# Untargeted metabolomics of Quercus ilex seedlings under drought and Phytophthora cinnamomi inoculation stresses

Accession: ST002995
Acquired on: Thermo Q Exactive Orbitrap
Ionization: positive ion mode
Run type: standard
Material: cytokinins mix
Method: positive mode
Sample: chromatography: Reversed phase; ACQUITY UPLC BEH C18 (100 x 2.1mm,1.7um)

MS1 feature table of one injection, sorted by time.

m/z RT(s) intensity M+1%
132.102 164 9.8e4 -
199.169 164 9.7e4 -
189.005 164 7.7e4 -
130.965 164 5.4e5 -
163.984 164 1.7e5 -
215.125 164 8.2e4 -
263.992 165 9.3e4 -
261.977 165 6.8e4 -
125.961 166 9.2e4 -
125.002 166 9.1e4 -
230.935 166 8.5e4 -
117.946 166 7.7e4 -
123.945 166 7.6e4 -
178.996 167 9.4e4 -
271.263 167 8.5e4 -
197.042 167 7.6e4 -
76.039 168 9.5e4 -
216.919 168 9.4e4 -
197.117 168 8.8e4 -
163.987 169 1.4e5 -
91.955 169 9.7e4 -
187.126 169 8.5e4 -
275.933 169 7.9e4 -
297.920 170 9.8e4 -
88.952 170 9.4e4 -
231.969 171 2.4e5 -
89.940 171 1.0e5 -
148.097 171 9.4e4 -
184.929 171 7.9e4 -
130.965 172 5.7e5 -
171.029 172 1.5e5 -
173.961 172 9.6e4 -
543.803 172 8.9e4 -
157.083 173 3.0e5 -
371.101 173 1.3e5 -
180.034 173 1.1e5 -
199.943 173 9.1e4 -
234.907 173 7.8e4 -
163.983 173 1.5e5 -
231.083 173 1.0e5 -
